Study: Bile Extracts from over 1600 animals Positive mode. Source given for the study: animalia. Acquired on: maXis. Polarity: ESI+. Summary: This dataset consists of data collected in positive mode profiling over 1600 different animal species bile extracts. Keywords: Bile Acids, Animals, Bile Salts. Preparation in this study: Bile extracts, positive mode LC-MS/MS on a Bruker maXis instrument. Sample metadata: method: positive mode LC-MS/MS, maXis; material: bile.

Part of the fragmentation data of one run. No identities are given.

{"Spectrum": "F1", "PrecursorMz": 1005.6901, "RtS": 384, "peak_list": [[524.368, 100], [525.372, 29], [184.073, 26], [104.107, 11], [506.355, 6], [526.374, 5], [546.349, 4], [185.074, 2]]}

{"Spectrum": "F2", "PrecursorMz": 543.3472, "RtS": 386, "peak_list": [[487.278, 100], [104.107, 33], [341.303, 13], [146.982, 10], [488.285, 9], [443.248, 2], [184.074, 2]]}

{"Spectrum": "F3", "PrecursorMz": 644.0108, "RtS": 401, "peak_list": [[286.989, 100], [465.231, 100], [466.243, 23], [286.923, 8], [305.006, 8], [287.996, 8], [287.977, 8], [250.168, 7], [469.365, 7], [184.075, 6], [470.355, 6], [585.333, 6], [288.990, 5], [456.320, 5], [379.074, 5], [467.232, 5], [461.320, 5], [304.134, 4]]}

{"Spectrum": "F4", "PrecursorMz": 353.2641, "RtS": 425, "peak_list": [[353.265, 100], [184.074, 29], [264.265, 17], [332.217, 16], [331.216, 15], [223.047, 11], [313.196, 9], [224.046, 8], [95.016, 8], [121.006, 6], [256.273, 5], [264.234, 5], [332.248, 5], [149.013, 5], [241.165, 4], [137.016, 4], [230.145, 4]]}

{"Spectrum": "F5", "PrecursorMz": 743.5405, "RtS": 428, "peak_list": [[413.264, 100], [414.266, 27], [301.138, 14], [184.072, 10], [353.266, 4], [171.005, 4], [415.273, 3], [302.143, 3]]}

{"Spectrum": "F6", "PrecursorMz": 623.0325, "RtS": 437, "peak_list": [[623.032, 100], [540.004, 94], [477.992, 45], [558.012, 32], [475.994, 23], [455.987, 21], [393.971, 19], [413.976, 18], [331.957, 12], [415.971, 11], [325.208, 9], [541.020, 9], [457.986, 8], [287.952, 8], [349.959, 8], [290.922, 6], [289.953, 6], [353.949, 6]]}

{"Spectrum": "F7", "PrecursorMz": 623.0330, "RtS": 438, "peak_list": [[540.006, 100], [623.033, 84], [477.991, 32], [558.018, 30], [415.971, 21], [393.961, 19], [475.993, 19], [455.987, 17], [413.976, 13], [541.004, 12], [351.950, 12], [289.940, 9], [457.979, 9], [331.959, 9], [353.939, 8], [329.950, 7], [309.949, 7], [290.930, 7]]}

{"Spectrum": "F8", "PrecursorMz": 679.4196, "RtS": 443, "peak_list": [[679.423, 100], [184.067, 23], [200.952, 12], [270.971, 6], [200.931, 6], [134.999, 5], [325.195, 4], [161.085, 4], [185.081, 4], [146.982, 4], [201.958, 3], [677.452, 3], [175.037, 3], [190.018, 3], [622.037, 3], [201.132, 3], [379.150, 3]]}

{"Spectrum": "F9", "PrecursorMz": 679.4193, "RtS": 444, "peak_list": [[679.423, 100], [184.072, 68], [349.210, 7], [200.954, 6], [226.956, 6], [308.084, 6], [483.254, 6], [215.125, 6]]}

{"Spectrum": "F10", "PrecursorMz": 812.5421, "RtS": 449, "peak_list": [[184.072, 100], [629.476, 24], [753.462, 12], [630.476, 10], [146.981, 8], [812.542, 8], [185.076, 7], [754.471, 6], [755.482, 3], [631.473, 3], [124.999, 3], [754.421, 2], [627.531, 2]]}

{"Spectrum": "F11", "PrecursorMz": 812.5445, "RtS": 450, "peak_list": [[184.073, 100], [753.470, 12], [629.478, 11], [629.457, 10], [630.481, 7], [146.982, 7], [185.075, 6], [754.471, 5], [812.545, 4]]}

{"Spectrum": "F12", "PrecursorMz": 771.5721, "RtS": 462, "peak_list": [[413.263, 100], [184.072, 49], [414.266, 28], [301.136, 11], [415.272, 7], [185.075, 4], [381.287, 3], [189.013, 3], [302.136, 3], [226.939, 2]]}

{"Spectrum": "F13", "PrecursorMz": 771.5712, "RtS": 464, "peak_list": [[413.264, 100], [184.073, 67], [414.266, 30], [301.138, 13], [189.018, 6], [186.074, 3], [415.277, 3], [185.076, 3], [146.984, 3], [302.134, 3], [381.294, 2], [125.005, 2]]}

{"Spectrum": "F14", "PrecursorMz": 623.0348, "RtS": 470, "peak_list": [[623.033, 100], [540.006, 96], [477.988, 45], [558.019, 32], [393.972, 24], [475.978, 22], [413.982, 19], [455.980, 17], [415.971, 16], [540.998, 15], [289.932, 10], [331.950, 8], [475.927, 8], [395.964, 8], [393.916, 8], [351.960, 8], [329.958, 7], [457.988, 7]]}

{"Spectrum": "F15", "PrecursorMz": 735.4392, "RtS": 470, "peak_list": [[184.074, 100], [735.442, 30], [185.072, 5], [158.970, 4], [190.932, 4], [226.955, 4], [200.960, 3], [413.220, 3], [260.935, 3], [680.504, 3], [243.027, 3], [146.978, 3], [216.918, 3], [336.237, 3], [395.214, 3], [270.169, 3], [381.298, 3]]}

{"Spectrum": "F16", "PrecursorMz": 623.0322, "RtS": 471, "peak_list": [[540.004, 100], [623.036, 68], [558.018, 31], [477.988, 30], [393.969, 27], [455.984, 27], [475.997, 25], [331.953, 16], [415.974, 15], [541.012, 15], [289.948, 12], [478.979, 12], [413.979, 11], [539.931, 10], [413.954, 9], [391.971, 9], [457.992, 9], [416.952, 7]]}

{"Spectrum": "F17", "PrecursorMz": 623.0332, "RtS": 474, "peak_list": [[540.006, 100], [623.028, 74], [475.990, 33], [477.991, 31], [558.016, 26], [449.367, 19], [393.969, 18], [455.988, 18], [541.009, 13], [289.945, 13], [413.976, 12], [331.947, 11], [395.962, 10], [199.021, 10], [457.981, 10], [478.978, 9], [415.969, 9], [477.935, 8]]}

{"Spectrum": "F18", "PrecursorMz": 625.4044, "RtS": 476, "peak_list": [[622.029, 100], [623.031, 29], [540.003, 20], [217.031, 14], [449.368, 14], [199.020, 10], [450.381, 9], [477.984, 7], [541.000, 7], [331.952, 6], [455.992, 6], [558.008, 6], [351.959, 5], [475.993, 5], [415.952, 5], [622.945, 5], [216.997, 4], [621.924, 4]]}

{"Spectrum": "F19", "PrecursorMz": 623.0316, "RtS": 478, "peak_list": [[623.029, 100], [540.004, 87], [477.991, 38], [455.986, 29], [558.006, 27], [393.971, 21], [475.995, 19], [331.953, 15], [457.979, 13], [289.941, 13], [413.964, 11], [541.010, 11], [415.976, 10], [291.938, 9], [351.948, 9], [329.953, 9], [311.941, 8], [393.926, 8]]}

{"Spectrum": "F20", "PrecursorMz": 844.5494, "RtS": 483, "peak_list": [[184.072, 100], [661.477, 50], [146.981, 27], [785.470, 22], [786.475, 20], [662.464, 15], [185.074, 14], [200.955, 11], [787.463, 11], [216.951, 6], [657.504, 5], [124.999, 5], [659.447, 5], [663.415, 5], [665.482, 5], [313.258, 5], [454.227, 4]]}

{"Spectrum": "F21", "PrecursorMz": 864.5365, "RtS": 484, "peak_list": [[184.071, 100], [613.479, 84], [796.543, 60], [737.469, 48], [737.422, 31], [738.459, 28], [146.983, 23], [797.545, 23], [614.478, 18], [739.460, 14], [797.465, 9], [185.079, 7], [200.952, 7], [679.459, 7], [798.544, 7], [737.367, 6], [738.401, 6], [614.411, 6]]}

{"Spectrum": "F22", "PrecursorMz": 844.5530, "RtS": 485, "peak_list": [[184.073, 100], [661.485, 32], [146.982, 14], [785.473, 14], [662.481, 13], [661.435, 10], [786.474, 8], [184.018, 7], [226.952, 6], [663.503, 6], [660.481, 5], [657.459, 5], [785.348, 5], [135.001, 5], [784.450, 5], [787.503, 4], [200.943, 4], [185.078, 4]]}

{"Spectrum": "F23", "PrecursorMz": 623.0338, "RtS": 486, "peak_list": [[540.007, 100], [623.036, 89], [477.987, 47], [558.017, 39], [393.970, 36], [475.988, 30], [455.994, 25], [331.950, 22], [415.976, 19], [413.980, 14], [289.941, 14], [354.945, 13], [541.007, 11], [353.954, 9], [351.956, 8], [413.955, 8], [478.962, 8], [478.992, 8]]}

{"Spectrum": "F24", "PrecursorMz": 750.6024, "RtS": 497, "peak_list": [[413.263, 100], [414.265, 23], [184.076, 15], [301.136, 12], [694.515, 11], [570.525, 11], [570.498, 8], [189.010, 7], [571.523, 6], [146.985, 5], [415.267, 5], [695.523, 4], [413.184, 3], [302.129, 3], [615.397, 3], [216.921, 3], [226.957, 3], [336.929, 3]]}

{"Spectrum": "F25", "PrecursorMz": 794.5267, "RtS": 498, "peak_list": [[184.073, 100], [611.457, 26], [613.480, 20], [735.451, 13], [612.460, 13], [146.981, 10], [185.077, 8], [737.471, 8], [736.461, 8], [794.534, 6], [614.479, 6], [737.409, 5], [184.009, 4], [738.484, 3], [780.548, 2], [158.965, 2], [200.950, 2]]}

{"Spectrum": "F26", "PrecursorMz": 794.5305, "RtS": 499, "peak_list": [[184.071, 100], [611.455, 28], [735.460, 18], [613.473, 15], [612.469, 14], [737.474, 10], [794.526, 9], [146.981, 8], [736.451, 7], [185.072, 5], [738.488, 5], [614.494, 4], [589.484, 2], [613.397, 2]]}

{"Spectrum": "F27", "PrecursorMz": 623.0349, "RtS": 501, "peak_list": [[623.034, 100], [540.004, 91], [558.019, 34], [477.980, 32], [393.966, 31], [455.991, 27], [475.992, 24], [289.954, 16], [331.956, 15], [559.019, 14], [413.976, 14], [415.965, 13], [539.924, 12], [541.007, 11], [216.924, 10], [226.952, 10], [227.994, 9], [373.957, 9]]}

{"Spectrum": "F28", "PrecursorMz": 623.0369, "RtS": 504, "peak_list": [[623.034, 100], [540.003, 99], [477.987, 51], [475.995, 38], [455.984, 32], [541.008, 28], [413.980, 28], [557.999, 25], [393.971, 22], [415.974, 18], [331.960, 17], [457.984, 16], [477.935, 14], [216.924, 14], [478.992, 13], [125.987, 13], [269.941, 13], [226.944, 12]]}

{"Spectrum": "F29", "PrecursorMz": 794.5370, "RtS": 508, "peak_list": [[184.072, 100], [611.464, 29], [735.455, 19], [612.462, 13], [613.467, 10], [146.980, 8], [736.469, 8], [737.480, 7], [320.860, 6], [185.073, 5], [615.495, 5], [200.949, 4], [226.949, 4], [613.407, 3], [739.476, 3], [736.427, 3], [614.488, 3], [611.340, 3]]}

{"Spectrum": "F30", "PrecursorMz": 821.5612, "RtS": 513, "peak_list": [[184.072, 100], [185.073, 11], [637.475, 11], [146.982, 11], [226.945, 10], [158.964, 9], [571.521, 8], [694.510, 8], [761.475, 8], [200.947, 7], [125.003, 6], [639.502, 6], [695.500, 6], [638.501, 6], [216.927, 6], [637.403, 5], [570.517, 4], [753.619, 4]]}

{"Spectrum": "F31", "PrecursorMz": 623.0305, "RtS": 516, "peak_list": [[540.008, 100], [623.032, 95], [477.992, 48], [558.018, 31], [475.991, 25], [393.975, 19], [415.971, 15], [351.965, 13], [413.983, 12], [455.985, 11], [391.974, 10], [539.919, 9], [226.951, 9], [559.025, 7], [373.946, 7], [291.932, 7], [289.942, 7], [352.934, 7]]}

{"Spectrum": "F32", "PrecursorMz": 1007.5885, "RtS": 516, "peak_list": [[939.598, 100], [940.594, 45], [941.600, 20], [226.950, 14], [430.908, 6], [270.979, 5], [158.966, 5], [937.579, 5], [598.856, 4], [184.048, 4], [184.072, 4], [336.930, 4], [462.858, 4], [264.271, 3], [242.925, 3], [942.598, 3], [734.826, 3], [940.428, 3]]}

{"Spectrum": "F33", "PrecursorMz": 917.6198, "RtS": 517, "peak_list": [[471.239, 100], [415.178, 80], [527.296, 61], [528.311, 28], [581.239, 28], [619.269, 15], [563.237, 15], [184.068, 14], [259.167, 13], [267.112, 13], [675.361, 13], [219.176, 12], [583.381, 11], [146.981, 10], [782.559, 10], [731.407, 10], [416.169, 10], [637.287, 10]]}

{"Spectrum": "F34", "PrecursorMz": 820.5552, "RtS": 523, "peak_list": [[184.074, 100], [146.982, 24], [226.944, 19], [135.002, 14], [185.081, 12], [218.919, 10], [638.498, 10], [216.922, 9], [753.594, 9], [242.938, 9], [639.509, 8], [378.913, 8], [570.502, 7], [336.918, 7], [184.006, 7], [270.967, 6], [420.930, 6], [694.458, 6]]}

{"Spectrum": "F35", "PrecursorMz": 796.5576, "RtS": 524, "peak_list": [[184.073, 100], [613.482, 27], [146.980, 18], [611.478, 15], [737.474, 15], [735.466, 14], [226.950, 10], [200.949, 9], [739.481, 8], [252.884, 8], [320.860, 8], [185.077, 8], [614.490, 7], [222.872, 7], [614.429, 7], [615.493, 6], [617.437, 6], [796.565, 6]]}

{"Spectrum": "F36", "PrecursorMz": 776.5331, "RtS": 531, "peak_list": [[184.072, 100], [226.947, 16], [200.948, 10], [185.079, 10], [336.922, 8], [336.893, 5], [721.457, 5], [404.929, 5], [597.469, 4], [717.460, 4], [368.878, 4], [472.887, 3], [774.536, 3], [446.812, 3], [311.925, 3], [216.921, 3], [227.957, 3], [404.898, 3]]}

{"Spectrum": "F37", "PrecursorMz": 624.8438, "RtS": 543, "peak_list": [[622.026, 100], [623.037, 19], [540.003, 19], [216.923, 14], [477.992, 11], [226.954, 10], [158.963, 10], [558.020, 9], [200.952, 9], [455.989, 7], [393.947, 6], [475.992, 6], [415.967, 6], [541.008, 6], [621.848, 4], [621.890, 4], [557.976, 4], [351.952, 3]]}

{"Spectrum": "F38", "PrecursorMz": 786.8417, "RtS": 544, "peak_list": [[184.073, 100], [226.956, 14], [200.952, 13], [146.975, 10], [242.942, 8], [158.962, 7], [378.918, 7], [310.930, 6], [174.942, 6], [380.949, 4], [216.930, 4], [784.574, 4], [125.000, 4], [226.907, 4], [244.969, 4], [243.947, 4], [185.071, 4], [601.494, 4]]}

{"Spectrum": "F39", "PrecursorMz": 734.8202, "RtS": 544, "peak_list": [[184.073, 100], [226.953, 38], [200.953, 28], [185.072, 11], [336.928, 8], [200.923, 7], [190.920, 6], [394.897, 5], [270.953, 5], [174.949, 5], [227.958, 5], [134.999, 5], [256.969, 5], [367.244, 4], [270.984, 4], [294.926, 4], [158.968, 4], [164.931, 4]]}

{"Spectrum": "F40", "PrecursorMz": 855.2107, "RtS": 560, "peak_list": [[855.218, 100], [226.950, 29], [200.948, 24], [158.964, 18], [243.942, 12], [336.928, 12], [164.922, 11], [378.910, 11], [270.979, 11], [310.917, 11], [355.062, 10], [216.927, 9], [514.898, 9], [310.943, 8], [174.956, 8], [446.897, 8], [447.918, 8], [379.893, 7]]}

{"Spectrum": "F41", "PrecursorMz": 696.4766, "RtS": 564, "peak_list": [[560.502, 100], [561.502, 29], [562.512, 11], [226.955, 8], [158.967, 6], [218.923, 5], [216.922, 5], [200.943, 5], [226.929, 3], [134.996, 3], [560.332, 3], [362.901, 2], [694.638, 2], [227.952, 2], [226.908, 2]]}

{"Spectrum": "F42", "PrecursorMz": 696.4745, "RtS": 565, "peak_list": [[560.504, 100], [561.495, 38], [226.952, 32], [158.964, 20], [200.953, 17], [216.924, 17], [218.918, 16], [562.511, 8], [107.088, 6], [562.462, 6], [311.299, 6], [294.944, 5], [227.960, 4], [560.336, 4], [272.971, 4], [322.971, 4], [260.956, 4], [693.513, 4]]}

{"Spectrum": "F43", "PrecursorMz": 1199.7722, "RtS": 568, "peak_list": [[1199.776, 100], [1197.764, 7], [226.953, 2], [1198.127, 2], [226.916, 1], [219.165, 1], [1197.601, 1], [1198.256, 1], [1197.161, 1], [563.209, 1], [556.859, 1], [1196.224, 1], [654.300, 1]]}

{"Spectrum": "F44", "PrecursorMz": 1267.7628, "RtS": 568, "peak_list": [[1199.775, 100], [1200.793, 70], [1201.787, 34], [1202.780, 8], [1200.593, 6], [1197.770, 5], [1199.416, 5]]}

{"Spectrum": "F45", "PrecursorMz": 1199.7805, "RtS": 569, "peak_list": [[1199.778, 100], [1197.774, 3], [226.953, 3], [1197.731, 2], [352.851, 2], [560.481, 2], [1197.675, 2], [158.965, 1], [1196.968, 1], [561.523, 1], [662.891, 1], [933.365, 1], [922.593, 1], [358.910, 1], [362.924, 1], [490.876, 1], [427.848, 1], [993.423, 1]]}

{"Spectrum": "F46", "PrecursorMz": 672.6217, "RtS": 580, "peak_list": [[672.619, 100], [200.950, 22], [158.967, 10], [216.923, 9], [135.005, 8], [226.946, 5], [200.909, 4], [336.916, 3], [547.831, 3], [379.308, 3], [218.861, 3], [270.946, 3], [397.006, 3]]}

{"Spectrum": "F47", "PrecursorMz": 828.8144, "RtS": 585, "peak_list": [[226.950, 100], [216.922, 35], [420.883, 25], [200.949, 22], [270.979, 11], [352.907, 11], [218.920, 10], [284.909, 9], [362.929, 9], [354.897, 9], [336.919, 9], [227.951, 7], [438.185, 7], [158.943, 6], [488.841, 6], [158.966, 6], [422.882, 6], [218.887, 5]]}

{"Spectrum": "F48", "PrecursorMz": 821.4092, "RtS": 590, "peak_list": [[685.436, 100], [686.438, 42], [687.436, 11], [226.954, 6], [184.073, 4], [685.261, 3], [216.920, 3], [200.948, 3], [686.225, 2], [362.930, 2], [703.433, 2], [100.113, 2], [642.487, 2]]}

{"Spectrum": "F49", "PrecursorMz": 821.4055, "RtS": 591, "peak_list": [[685.434, 100], [686.432, 41], [226.948, 25], [687.435, 13], [216.919, 9], [158.964, 8], [200.953, 5], [687.352, 5], [158.120, 4], [685.264, 4], [686.310, 4], [420.885, 4], [362.933, 3], [270.947, 3], [162.042, 3], [336.930, 3], [480.830, 3], [692.159, 3]]}

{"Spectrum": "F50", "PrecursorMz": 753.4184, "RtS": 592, "peak_list": [[685.427, 100], [686.436, 38], [226.952, 27], [615.484, 20], [158.960, 11], [687.441, 11], [200.954, 9], [218.921, 9], [216.908, 8], [687.402, 8], [617.496, 7], [413.265, 6], [616.494, 6], [270.981, 5], [616.528, 5], [200.925, 5], [709.382, 5], [344.880, 5]]}

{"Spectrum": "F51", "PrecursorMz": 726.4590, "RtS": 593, "peak_list": [[685.432, 100], [686.436, 45], [687.437, 11], [588.529, 6], [589.537, 2]]}

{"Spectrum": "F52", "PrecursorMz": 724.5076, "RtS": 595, "peak_list": [[685.435, 100], [686.439, 33], [588.533, 12], [589.538, 4], [687.437, 4]]}

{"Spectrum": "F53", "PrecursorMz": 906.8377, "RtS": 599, "peak_list": [[226.952, 100], [430.910, 24], [362.928, 21], [294.937, 14], [336.929, 10], [216.921, 8], [362.884, 8], [498.916, 7], [158.962, 6], [614.534, 5], [566.838, 4], [565.003, 4], [200.952, 4], [566.893, 4], [226.896, 3], [298.026, 3], [498.841, 3], [363.940, 3]]}

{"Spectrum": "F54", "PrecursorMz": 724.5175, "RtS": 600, "peak_list": [[685.435, 100], [686.438, 34], [588.533, 15], [226.953, 10], [589.542, 7], [687.448, 4], [134.998, 4], [362.933, 4], [200.951, 4], [685.268, 3], [218.918, 3], [686.346, 3], [352.899, 3], [686.280, 2], [607.404, 2], [336.922, 2], [270.968, 2]]}

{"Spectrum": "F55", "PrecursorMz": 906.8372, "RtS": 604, "peak_list": [[226.952, 100], [362.923, 38], [430.913, 28], [498.898, 14], [158.966, 12], [200.949, 8], [294.944, 8], [135.003, 7], [270.981, 6], [566.900, 5], [227.950, 5], [566.843, 4], [464.917, 3], [634.868, 3], [228.957, 3], [240.094, 3], [640.666, 3], [505.823, 3]]}

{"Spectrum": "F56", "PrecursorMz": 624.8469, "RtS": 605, "peak_list": [[622.028, 100], [226.949, 55], [216.924, 32], [158.965, 21], [540.008, 17], [623.026, 15], [200.943, 10], [340.373, 7], [218.922, 7], [621.841, 7], [621.924, 7], [331.953, 6], [134.996, 6], [413.982, 5], [175.034, 5], [243.949, 5], [622.950, 5], [311.272, 5]]}

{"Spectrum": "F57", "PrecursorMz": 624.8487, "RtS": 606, "peak_list": [[622.026, 100], [226.952, 45], [216.920, 42], [158.965, 31], [200.951, 24], [623.033, 24], [539.993, 22], [218.919, 12], [226.922, 10], [340.352, 9], [415.956, 8], [352.887, 8], [311.288, 8], [393.963, 7], [413.973, 7], [477.977, 7], [539.927, 6], [282.970, 5]]}

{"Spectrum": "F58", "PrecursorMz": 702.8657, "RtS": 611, "peak_list": [[226.950, 100], [158.962, 12], [362.917, 11], [294.932, 6], [227.953, 6], [200.954, 4], [430.911, 3], [159.971, 2], [226.875, 2]]}

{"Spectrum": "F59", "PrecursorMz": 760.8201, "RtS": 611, "peak_list": [[226.952, 100], [184.073, 62], [216.921, 48], [352.894, 26], [200.948, 23], [158.965, 21], [420.872, 17], [362.915, 17], [135.004, 14], [218.921, 12], [422.929, 12], [294.935, 11], [284.990, 8], [204.122, 7], [227.951, 7], [582.882, 6], [218.884, 6], [336.922, 6]]}

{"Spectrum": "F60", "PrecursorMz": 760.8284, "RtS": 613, "peak_list": [[226.952, 100], [216.921, 47], [184.071, 38], [158.963, 17], [200.948, 16], [218.918, 16], [362.908, 14], [135.007, 13], [352.904, 11], [294.943, 10], [691.510, 8], [353.923, 7], [352.858, 7], [420.868, 7], [228.957, 6], [430.889, 6], [284.903, 6], [352.830, 5]]}

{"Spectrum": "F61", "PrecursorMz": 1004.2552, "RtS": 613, "peak_list": [[226.950, 100], [1004.259, 29], [158.966, 28], [200.950, 11], [472.892, 10], [362.925, 10], [352.895, 9], [270.954, 8], [498.890, 8], [132.988, 7], [218.910, 7], [437.196, 7], [270.974, 7], [430.913, 7], [299.101, 6], [216.904, 6], [566.890, 6], [447.907, 6]]}

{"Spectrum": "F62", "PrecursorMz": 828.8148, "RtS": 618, "peak_list": [[226.949, 100], [216.921, 41], [200.950, 22], [158.962, 20], [270.978, 17], [294.943, 15], [352.894, 14], [437.191, 13], [420.878, 10], [226.893, 10], [135.006, 8], [218.919, 8], [362.873, 7], [354.894, 7], [362.911, 7], [326.906, 6], [184.065, 6], [437.145, 6]]}

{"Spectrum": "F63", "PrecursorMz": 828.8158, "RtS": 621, "peak_list": [[226.952, 100], [216.917, 39], [158.964, 31], [362.922, 28], [352.894, 20], [200.947, 18], [420.862, 13], [135.004, 11], [430.896, 11], [354.899, 10], [218.922, 10], [227.935, 9], [270.978, 9], [294.918, 8], [422.856, 7], [474.936, 7], [336.919, 6], [693.545, 6]]}

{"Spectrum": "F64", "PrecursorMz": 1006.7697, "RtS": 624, "peak_list": [[226.951, 100], [362.925, 26], [270.986, 22], [430.889, 21], [158.967, 18], [216.924, 17], [294.932, 16], [498.893, 15], [200.955, 14], [227.957, 10], [326.896, 9], [404.901, 9], [190.971, 9], [463.187, 9], [146.977, 9], [566.842, 9], [413.272, 9], [464.929, 8]]}

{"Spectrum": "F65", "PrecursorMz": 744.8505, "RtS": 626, "peak_list": [[200.950, 100], [270.978, 35], [135.002, 35], [226.955, 23], [336.929, 22], [404.916, 9], [216.913, 8], [406.958, 8], [158.966, 7], [338.969, 6], [200.907, 5], [270.928, 5], [268.940, 4], [340.024, 4], [716.030, 4], [591.496, 4], [539.473, 4], [337.917, 4]]}

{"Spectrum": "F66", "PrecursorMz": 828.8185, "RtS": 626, "peak_list": [[226.951, 100], [216.925, 59], [352.892, 41], [362.926, 34], [218.916, 20], [200.953, 17], [420.872, 17], [270.981, 15], [158.963, 15], [430.921, 15], [422.870, 14], [184.080, 13], [135.001, 12], [336.926, 11], [284.911, 11], [294.939, 10], [422.951, 10], [438.192, 8]]}

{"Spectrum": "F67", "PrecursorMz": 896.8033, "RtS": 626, "peak_list": [[226.949, 100], [352.896, 32], [216.919, 23], [420.875, 17], [294.935, 15], [158.965, 14], [362.913, 14], [430.916, 13], [404.917, 12], [200.948, 11], [270.988, 9], [488.870, 9], [422.875, 8], [336.909, 8], [158.929, 7], [226.897, 7], [491.921, 6], [556.826, 6]]}

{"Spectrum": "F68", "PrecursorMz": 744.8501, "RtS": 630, "peak_list": [[200.950, 100], [336.923, 24], [270.979, 24], [226.954, 22], [134.996, 16], [404.920, 10], [413.271, 8], [674.639, 7], [268.918, 6], [164.928, 6], [158.955, 5], [176.997, 5], [601.508, 5], [121.993, 5], [163.057, 5], [430.935, 5], [268.880, 4], [472.909, 4]]}

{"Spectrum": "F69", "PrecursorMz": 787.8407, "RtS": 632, "peak_list": [[226.952, 100], [158.962, 40], [184.071, 26], [244.986, 14], [362.931, 12], [134.999, 12], [200.943, 11], [227.957, 11], [244.962, 10], [430.929, 10], [312.014, 9], [174.953, 9], [270.958, 9], [378.910, 8], [315.924, 8], [270.985, 7], [218.923, 7], [312.045, 7]]}

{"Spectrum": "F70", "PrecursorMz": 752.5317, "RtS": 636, "peak_list": [[616.555, 100], [709.374, 63], [617.565, 50], [711.371, 32], [710.382, 30], [226.951, 24], [712.377, 23], [616.465, 16], [618.571, 15], [158.964, 10], [413.257, 6], [135.002, 6], [709.246, 6], [200.956, 5], [616.301, 5], [617.386, 5], [270.972, 5], [216.919, 5]]}

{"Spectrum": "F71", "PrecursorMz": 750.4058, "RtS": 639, "peak_list": [[709.378, 100], [711.378, 49], [710.381, 44], [616.562, 29], [712.391, 13], [226.947, 11], [617.571, 7], [709.252, 7], [270.977, 6], [413.263, 6], [134.998, 5], [710.264, 5], [653.313, 4], [750.396, 4], [709.187, 3], [216.922, 3], [686.623, 2], [711.152, 2]]}

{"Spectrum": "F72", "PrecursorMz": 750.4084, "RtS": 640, "peak_list": [[709.388, 100], [711.381, 62], [710.386, 41], [616.562, 32], [712.385, 20], [226.952, 15], [617.566, 13], [270.975, 12], [135.007, 8], [158.966, 7], [413.270, 6], [617.525, 6], [750.419, 6], [694.350, 6], [616.422, 5], [216.919, 4], [710.238, 4], [693.350, 4]]}

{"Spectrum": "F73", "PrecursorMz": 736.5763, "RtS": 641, "peak_list": [[668.593, 100], [226.950, 46], [669.594, 40], [270.975, 11], [158.965, 10], [200.952, 8], [670.590, 8], [362.934, 8], [430.903, 7], [670.523, 6], [226.906, 4], [216.921, 4], [394.876, 4], [691.533, 4], [294.881, 4], [227.947, 4], [430.814, 3], [528.992, 3]]}

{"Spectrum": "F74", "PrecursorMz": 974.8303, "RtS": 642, "peak_list": [[226.951, 100], [362.926, 46], [430.918, 46], [498.890, 15], [158.961, 13], [566.882, 13], [362.869, 9], [270.977, 9], [294.923, 8], [243.948, 7], [336.930, 7], [216.922, 7], [634.859, 6], [134.999, 6], [312.042, 4], [430.779, 4], [702.851, 4], [227.949, 4]]}
